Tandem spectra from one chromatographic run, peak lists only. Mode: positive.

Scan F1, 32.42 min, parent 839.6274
117.091	100
175.133	66
157.122	32
233.174	20
133.086	13
309.227	7
762.651	7
621.413	6
459.560	6
657.627	6
322.119	5
344.070	5
285.848	5
235.957	5
116.079	4
141.184	4

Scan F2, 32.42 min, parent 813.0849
149.023	100
113.060	99
117.091	73
255.232	68
115.076	64
133.086	63
175.133	45
299.062	39
563.376	29
447.293	27
307.263	27
505.334	27
621.419	26
679.460	26
737.503	24
157.122	24
389.251	21
227.200	21
795.544	20
173.060	19
233.174	17
309.278	15
177.113	14
283.263	13
285.009	13
127.112	13
167.034	10
300.063	10
175.076	10
622.420	9
323.258	9
796.545	9
738.509	9
199.133	9
680.465	9
167.070	9

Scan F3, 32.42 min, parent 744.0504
255.232	100
117.091	39
113.060	33
149.023	30
115.076	27
133.086	21
256.235	19
227.200	16
175.133	15
103.076	12
157.122	9
105.034	8
299.062	6
307.264	6
108.086	6
233.174	4
109.102	4
118.095	3
147.102	3
150.027	3
177.113	3
300.062	3
228.203	3
123.117	3
173.060	3
309.278	3
269.247	3
107.086	3
121.101	2
135.117	2
167.034	2
119.086	2
301.059	2
135.081	2
235.097	2
175.075	2

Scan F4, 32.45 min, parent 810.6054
117.091	100
115.076	78
175.133	67
113.060	61
133.086	43
149.023	35
157.122	34
233.175	26
299.062	25
307.263	19
173.060	13
227.201	11
300.063	10
118.095	8
159.138	7
177.113	7
127.112	7
116.079	6
176.136	6
175.075	6
309.279	6
301.061	6
251.186	6
367.269	6
123.117	6
121.101	5
255.232	5
173.117	5
114.064	5
679.459	5
119.086	5
737.498	5
285.009	5
291.217	5
308.266	5
283.263	4

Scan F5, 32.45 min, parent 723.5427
117.091	100
113.060	82
133.086	82
115.076	73
149.024	51
175.133	48
307.263	30
105.034	30
157.123	26
299.062	25
227.201	22
109.102	19
101.060	18
340.321	18
108.086	17
233.175	16
309.279	14
283.263	14
123.117	14
173.060	14
125.000	13
177.113	12
121.102	11
119.086	10
721.470	10
101.097	9
107.086	9
255.232	8
199.133	8
167.034	7
102.092	7
175.076	7
150.027	7
131.070	7
118.095	7
323.258	7

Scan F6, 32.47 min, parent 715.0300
227.200	100
255.232	48
117.091	43
149.023	39
199.169	39
171.138	36
115.076	31
133.086	26
113.060	23
175.133	15
103.076	11
157.122	10
256.235	10
200.173	9
228.204	8
105.034	8
101.060	8
99.081	8
307.263	7
143.107	7
172.141	7
299.062	7
109.102	6
108.086	5
177.112	5
167.034	4
101.097	4
309.278	4
177.054	4
150.027	4
233.175	4
173.060	4
119.086	3
123.117	3
147.102	3
121.102	3

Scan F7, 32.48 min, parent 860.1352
175.133	100
157.122	59
233.175	34
133.086	26
159.138	12
176.136	10
299.062	10
173.060	8
255.231	7
251.185	7
291.216	6
309.227	6
367.269	6
307.262	6
149.023	6
173.117	6
234.178	6
158.126	5
227.201	5
215.164	5
175.075	5
679.460	4
795.541	4
737.503	4
169.101	4
300.062	4
167.070	4
177.112	3
179.106	3
447.291	3
121.102	3
621.415	3
563.375	3
285.009	3
195.081	3
184.073	3

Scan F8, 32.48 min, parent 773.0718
255.232	100
117.091	46
115.076	35
113.060	22
175.133	21
133.086	21
157.122	13
256.235	13
307.263	10
299.062	8
149.023	8
233.175	6
173.060	5
108.086	5
227.201	4
309.278	4
177.113	4
109.102	4
383.278	3
118.095	3
756.548	3
121.101	3
159.138	2
300.061	2
135.117	2
116.079	2
176.136	2
308.266	2
175.075	2
123.117	2
167.070	2
127.076	2
285.010	2
323.258	2
107.086	2
125.000	2

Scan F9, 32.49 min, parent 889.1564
133.086	100
199.169	60
382.234	60
299.061	52
171.138	50
886.680	49
173.060	47
227.200	36
175.133	34
307.263	28
157.122	24
283.263	22
177.113	21
297.217	20
167.070	19
175.076	18
149.023	17
359.028	16
495.321	15
169.101	15
383.238	15
285.008	14
184.073	14
300.062	13
149.060	12
153.091	12
219.101	12
325.213	12
233.174	12
179.106	12
195.081	12
264.064	12
147.077	11
285.112	11
271.139	11
239.128	10

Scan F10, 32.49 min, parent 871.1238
175.133	100
632.545	97
676.571	89
852.677	81
720.598	71
588.518	54
764.624	48
679.460	47
536.415	46
133.086	46
157.122	45
853.703	45
492.389	44
633.546	44
721.599	42
808.650	40
580.439	40
677.575	40
563.374	39
447.294	38
430.353	38
737.500	35
505.334	35
474.379	34
809.659	33
448.362	33
621.417	33
624.467	32
518.405	31
668.496	29
795.542	28
254.248	27
299.060	27
765.627	26
386.325	25
698.506	24

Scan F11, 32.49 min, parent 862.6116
175.133	100
157.122	64
133.086	52
233.175	30
299.061	22
505.332	21
255.232	19
159.138	17
737.504	17
447.294	15
149.023	15
679.458	10
307.262	9
389.252	8
173.060	8
176.136	8
177.112	6
158.126	6
563.378	6
795.543	6
259.170	5
179.106	5
291.217	5
119.086	5
251.185	5
621.416	5
545.292	5
121.102	4
443.502	4
167.069	4
215.164	4
219.100	4
358.193	4
185.096	4
285.784	4
241.142	4

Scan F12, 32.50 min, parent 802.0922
149.023	100
117.091	79
115.076	69
113.060	58
413.266	54
175.133	42
133.086	41
199.169	36
171.138	29
157.122	28
227.199	24
255.231	24
150.027	22
301.142	11
299.060	10
173.059	9
307.263	7
177.112	7
399.694	6
233.174	6
167.034	6
256.235	6
143.107	6
323.256	6
175.074	5
357.059	5
421.855	5
300.058	5
242.080	4
131.070	4
213.905	4
111.045	4
171.103	3
167.173	3
127.112	3

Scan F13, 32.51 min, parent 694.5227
149.023	100
117.091	71
199.169	61
133.086	59
171.138	58
676.571	54
113.060	51
115.076	49
157.086	44
692.463	36
677.574	27
175.133	27
307.263	26
227.200	26
125.000	25
299.061	18
101.060	18
360.310	17
105.034	16
175.096	16
456.440	16
157.122	16
111.044	15
167.034	15
99.081	15
119.086	14
316.284	13
169.026	13
500.467	13
632.546	13
254.248	12
129.055	12
109.102	12
143.107	12
108.086	12
588.519	11

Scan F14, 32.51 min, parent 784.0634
764.625	100
113.060	85
765.628	64
133.086	63
632.546	61
588.520	55
720.599	50
676.572	50
448.362	42
117.091	40
386.326	39
492.390	37
404.337	36
299.062	34
360.311	34
199.169	32
307.263	32
633.549	32
254.248	31
115.076	31
430.353	30
589.523	30
677.575	30
721.601	29
544.494	29
227.200	26
171.138	26
149.023	24
175.133	24
342.300	22
536.416	21
766.630	21
610.452	19
382.234	19
500.467	18
570.509	17

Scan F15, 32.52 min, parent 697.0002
133.086	100
149.023	99
113.060	96
227.201	86
199.169	85
171.138	79
117.091	78
101.060	55
115.076	54
125.000	49
676.573	39
299.062	37
307.263	35
677.575	33
157.086	32
175.133	31
105.034	30
694.582	26
119.086	26
169.026	25
109.102	23
157.122	20
143.107	18
177.112	18
99.081	17
97.065	16
360.311	16
175.097	16
456.441	16
111.045	14
309.279	14
121.102	14
167.034	14
150.027	14
200.173	13
255.231	13

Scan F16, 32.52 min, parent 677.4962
133.086	100
117.091	99
113.060	95
115.076	81
149.023	42
99.081	38
307.263	36
95.086	34
299.061	32
175.133	29
101.060	28
157.122	27
105.034	26
97.065	26
227.201	24
109.102	21
373.183	20
125.000	19
177.113	17
119.086	16
108.086	15
309.279	14
123.117	13
121.102	13
101.097	12
195.084	12
173.059	12
107.086	12
175.076	11
283.263	10
300.061	10
135.117	9
99.045	9
169.026	8
323.257	8
173.133	8

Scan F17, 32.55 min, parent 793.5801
117.091	100
115.076	90
113.060	71
133.086	53
175.133	40
125.000	37
299.061	35
307.263	29
169.026	28
157.122	28
149.023	20
173.060	13
233.174	12
177.112	11
227.200	11
255.232	10
300.062	9
309.276	8
175.075	8
285.008	7
118.095	7
116.079	7
308.267	7
213.052	7
323.258	6
119.086	6
382.234	6
123.117	6
256.234	6
114.064	6
121.102	5
184.073	5
195.082	5
283.262	5
167.070	5
159.138	5

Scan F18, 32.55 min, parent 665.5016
117.091	100
133.086	98
359.028	81
113.060	80
115.076	67
495.266	54
299.061	43
149.023	42
171.138	41
95.086	38
175.133	38
307.263	36
663.402	32
439.203	29
105.034	28
99.081	26
227.200	26
101.060	25
109.102	25
496.270	24
285.009	24
157.122	23
283.263	23
121.065	22
167.056	21
97.065	17
225.043	17
309.278	17
123.117	16
135.117	15
177.113	15
93.070	14
239.094	14
108.086	13
121.102	13
233.174	13

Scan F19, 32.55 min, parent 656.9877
255.232	100
227.201	33
117.091	22
113.060	18
256.235	18
133.086	15
115.076	14
103.076	12
149.023	7
175.133	6
99.081	6
95.086	5
228.204	5
269.247	4
157.122	4
101.060	4
109.102	4
97.065	3
105.034	3
307.263	3
299.061	3
259.169	3
147.102	3
119.086	3
101.097	3
177.113	3
267.124	2
108.086	2
257.238	2
99.044	2
123.117	2
323.186	2
283.263	2
97.102	2
233.175	2
116.053	2

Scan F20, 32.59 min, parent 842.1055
117.091	100
175.133	78
621.419	76
133.086	62
679.460	60
563.377	52
505.335	50
171.138	49
737.502	49
199.169	49
447.293	47
795.543	45
157.122	42
389.251	40
299.061	34
233.174	27
622.423	27
149.023	27
680.464	22
738.506	21
307.263	20
227.200	20
796.547	20
173.060	19
283.263	16
564.381	15
448.297	14
331.209	13
506.337	13
118.095	12
654.478	12
177.113	12
313.199	11
176.137	11
116.079	10

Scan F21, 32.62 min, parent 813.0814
149.023	100
117.091	90
113.060	87
115.076	73
133.086	64
175.133	60
299.062	39
157.122	33
679.461	27
621.418	26
737.502	26
563.377	25
307.263	24
505.334	23
255.232	23
447.292	22
233.175	21
173.060	21
227.200	20
795.543	19
127.112	17
309.278	16
389.251	16
283.263	14
167.034	13
285.009	10
300.063	10
177.113	10
175.075	10
796.548	10
121.102	9
738.507	9
680.463	8
118.095	8
331.209	8
564.380	8

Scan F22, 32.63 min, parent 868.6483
175.133	100
157.122	58
233.174	42
676.571	35
852.679	25
632.546	23
588.519	21
720.599	21
133.086	17
764.621	13
159.138	12
808.648	11
668.494	11
580.442	11
505.334	10
299.061	10
474.379	9
291.217	9
251.185	9
492.392	9
430.352	9
624.467	9
536.415	8
737.502	5
795.543	5
176.136	4
614.536	4
698.503	4
853.591	4
342.300	4
621.425	4
309.227	4
215.165	4
447.292	3
254.246	3
173.118	3

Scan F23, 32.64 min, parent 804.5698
227.201	100
113.060	79
117.091	60
133.086	59
115.076	48
299.062	33
413.266	31
175.133	30
307.263	26
173.060	21
447.293	17
157.122	16
149.023	15
228.204	15
301.142	14
621.418	13
563.379	12
679.460	12
737.500	12
795.550	11
309.279	11
389.251	11
233.174	11
505.334	10
177.112	10
414.269	10
121.102	8
300.062	8
217.086	8
323.257	8
167.070	8
283.263	8
308.266	8
119.086	7
255.232	7
131.071	6

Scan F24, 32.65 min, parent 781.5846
764.624	100
117.091	60
632.546	53
588.520	49
115.076	47
765.628	44
448.363	43
113.060	42
676.572	39
720.598	39
175.133	37
133.086	37
404.337	34
430.353	33
386.326	29
307.263	26
492.389	26
254.248	21
544.494	21
299.062	20
157.122	20
633.550	19
373.183	19
536.416	18
589.523	16
360.311	16
677.575	15
610.453	15
570.509	15
721.602	15
233.175	13
199.169	13
149.023	13
500.468	12
580.442	12
526.483	12

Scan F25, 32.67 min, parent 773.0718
255.232	100
117.091	59
115.076	50
113.060	37
133.086	32
175.133	29
157.122	18
307.263	17
299.062	14
256.235	13
149.023	11
233.175	11
227.200	7
173.060	6
125.000	6
177.112	6
109.102	5
108.086	5
309.279	5
300.062	4
159.138	4
118.095	4
756.547	4
383.277	4
121.101	4
169.026	4
175.076	4
123.117	3
107.086	3
308.266	3
358.197	3
184.073	3
285.008	3
195.082	3
176.137	3
323.258	3

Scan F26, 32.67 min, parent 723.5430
117.091	100
133.086	78
113.060	77
115.076	71
149.023	52
175.133	44
307.263	33
299.061	29
157.122	28
227.200	24
105.034	24
101.060	20
109.102	16
340.321	15
108.086	14
233.174	14
309.278	13
123.117	13
177.112	13
119.086	12
283.263	12
173.060	11
125.000	11
121.101	10
373.183	10
255.232	9
721.472	9
199.133	8
323.258	8
308.266	8
195.083	8
300.063	8
107.086	7
101.097	7
150.027	7
202.108	7

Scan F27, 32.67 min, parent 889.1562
133.086	100
175.133	62
299.061	58
199.169	53
382.233	48
171.138	43
173.060	43
157.122	34
307.263	29
227.200	28
359.027	23
149.023	22
233.174	22
300.062	21
285.010	20
283.263	20
175.076	20
177.112	19
169.101	16
297.215	16
358.197	15
195.082	15
495.319	15
167.070	14
325.213	12
179.106	12
323.257	12
185.096	11
123.117	11
271.140	11
383.236	11
153.091	11
184.073	11
249.041	11
301.060	10
219.101	10

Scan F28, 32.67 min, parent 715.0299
227.200	100
117.091	46
255.232	40
199.169	37
171.138	36
115.076	33
133.086	26
149.023	24
113.060	23
175.133	14
143.107	12
103.076	12
157.122	10
228.204	9
101.060	9
256.235	9
299.061	8
99.081	8
105.034	8
200.172	7
307.263	7
172.141	7
109.101	6
108.086	5
177.112	4
101.097	4
173.059	4
233.174	4
195.084	4
119.086	4
121.101	3
99.045	3
309.279	3
147.101	3
520.301	3
123.118	3

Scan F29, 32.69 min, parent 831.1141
115.076	100
117.091	96
175.133	54
157.122	34
233.174	18
133.086	17
255.231	12
299.062	12
149.023	9
173.060	8
159.138	7
307.263	7
118.095	7
227.200	7
116.079	6
176.136	6
300.061	3
309.226	3
251.186	3
175.075	3
359.029	3
367.270	2
285.008	2
215.163	2
197.116	2
177.113	2
505.332	2
158.126	2
286.008	2
735.947	2
234.177	2
179.107	2
121.102	2
281.055	2
443.991	2
119.086	2

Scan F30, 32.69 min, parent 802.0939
117.091	100
115.076	86
227.200	62
113.060	61
199.169	54
175.133	53
171.138	47
133.086	42
157.122	35
413.266	34
149.023	24
307.263	22
299.061	20
233.175	17
255.232	12
301.141	12
173.060	11
200.173	10
177.113	9
159.138	9
309.278	8
118.095	7
195.083	7
283.263	7
737.510	7
621.418	6
150.027	6
679.463	6
414.270	6
172.141	6
563.373	6
116.079	6
447.292	6
119.086	5
175.075	5
795.544	5

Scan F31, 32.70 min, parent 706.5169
117.091	100
115.076	82
113.060	77
133.086	75
149.023	51
299.062	45
99.081	35
307.263	31
175.133	30
259.169	26
157.122	23
105.034	22
101.060	22
227.200	20
121.065	20
109.102	19
300.062	14
108.086	13
309.278	12
177.113	12
101.097	10
173.060	10
123.117	10
107.086	10
121.101	10
135.117	9
285.008	9
119.086	9
359.028	8
125.000	8
99.045	8
131.071	8
165.091	7
199.133	7
308.266	7
219.101	7

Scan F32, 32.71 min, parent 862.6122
175.133	100
157.122	61
233.175	43
133.086	28
505.334	25
679.458	22
737.504	20
389.250	19
563.377	19
447.293	18
795.541	17
176.136	15
621.417	15
299.060	15
853.591	14
159.138	13
854.583	11
173.060	10
680.461	9
622.420	8
307.263	8
738.501	8
331.207	8
158.126	7
149.023	7
358.195	6
234.176	6
291.215	4
121.102	4
564.380	4
448.296	4
255.231	4
313.199	4
309.227	4
125.000	4
367.267	4

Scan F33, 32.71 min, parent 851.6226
175.133	100
157.122	69
133.086	33
299.061	32
233.175	21
159.138	14
118.095	13
307.262	12
173.060	11
176.136	11
300.062	11
149.024	9
175.076	9
177.112	5
158.126	5
227.200	5
119.086	5
173.117	5
291.217	4
184.073	4
283.264	4
195.083	3
293.068	3
301.058	3
251.185	3
228.204	3
425.146	3
357.192	3
199.169	3
239.127	2
121.101	2
167.070	2
355.071	2
384.336	2
322.997	2
293.220	2

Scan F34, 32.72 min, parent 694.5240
149.023	100
199.169	84
171.138	81
133.086	79
117.091	77
676.572	76
113.060	68
115.076	52
227.200	45
677.575	38
307.263	36
125.000	34
299.062	33
157.086	33
175.133	32
119.086	30
456.441	26
143.107	22
101.060	22
105.034	22
360.310	21
632.545	21
169.026	20
500.467	19
157.122	19
254.248	18
109.102	18
99.081	17
404.337	16
544.493	15
492.389	15
448.362	15
692.460	15
316.284	15
175.096	15
167.034	15

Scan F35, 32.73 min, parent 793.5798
125.000	100
117.091	76
169.026	75
115.076	66
133.086	62
113.060	54
299.062	35
175.133	29
149.023	25
307.263	22
157.122	20
213.052	18
177.112	14
227.200	12
283.262	10
257.078	10
173.060	9
255.231	9
121.065	8
233.174	7
358.196	7
300.061	7
309.280	7
121.101	7
285.009	6
323.257	6
195.083	5
382.234	5
116.079	5
301.060	5
127.112	5
308.266	5
119.086	5
114.064	5
199.133	4
167.070	4

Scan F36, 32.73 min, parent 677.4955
117.091	100
133.086	83
113.060	83
115.076	76
149.023	41
99.081	36
299.061	34
307.263	32
95.086	28
157.122	27
175.133	27
101.060	26
97.065	25
105.034	23
109.102	20
125.000	20
373.183	19
195.084	18
227.200	16
108.086	16
119.086	16
309.279	15
177.112	15
101.097	13
123.117	13
175.076	11
300.062	10
169.026	10
173.059	9
99.045	9
247.205	8
98.985	8
107.086	8
121.101	8
323.256	8
233.174	7

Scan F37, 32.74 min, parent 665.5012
117.091	100
133.086	95
113.060	73
115.076	71
149.023	49
359.028	49
495.266	47
175.133	45
299.062	45
95.086	33
307.263	33
157.122	28
101.060	27
99.081	27
105.034	25
227.201	25
439.203	24
309.278	24
171.138	23
109.102	22
496.269	22
121.065	20
97.065	18
285.009	16
108.086	15
177.112	15
167.055	15
123.117	14
135.117	14
283.263	14
93.070	13
300.062	13
233.174	13
121.101	13
225.043	13
663.404	12

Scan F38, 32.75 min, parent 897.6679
175.133	100
133.086	99
299.062	78
382.234	58
157.122	52
173.060	42
233.175	39
175.075	34
307.263	26
495.321	23
300.062	22
177.113	22
167.070	21
358.197	20
748.629	19
227.200	19
149.023	18
792.656	17
704.607	16
301.060	15
219.100	15
195.082	14
169.101	14
285.009	14
184.073	14
149.060	13
283.263	13
153.091	13
149.097	13
660.576	13
325.212	12
383.237	12
135.081	12
159.138	12
179.107	12
297.217	11

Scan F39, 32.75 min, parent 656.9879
255.232	100
227.200	51
117.091	44
113.060	36
115.076	32
101.060	30
133.086	26
256.235	18
103.076	15
97.065	10
95.086	9
109.102	8
175.133	7
253.216	7
149.023	6
228.204	6
99.081	6
269.211	6
177.112	5
99.045	5
105.034	3
101.096	3
119.086	3
118.095	3
105.070	3
157.122	3
98.985	3
121.065	2
93.070	2
307.261	2
121.101	2
151.111	2
107.086	2
323.185	2
299.063	2
267.195	2

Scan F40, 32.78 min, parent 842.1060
117.091	100
175.133	76
133.086	56
621.419	54
157.122	40
679.460	35
299.061	34
563.376	33
505.335	30
737.501	30
149.023	28
233.174	28
447.293	27
795.542	27
199.169	24
171.138	23
389.251	22
173.060	19
622.422	19
307.263	17
283.263	16
227.200	15
195.084	14
680.462	13
796.545	13
177.112	11
358.195	11
738.507	11
300.061	11
118.095	10
159.138	10
176.137	10
175.076	10
564.376	9
654.480	9
506.340	8

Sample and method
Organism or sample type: Theonella swinhoei
Acquired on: Q Exactive
Sample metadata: strain: yellow chemotype
Title: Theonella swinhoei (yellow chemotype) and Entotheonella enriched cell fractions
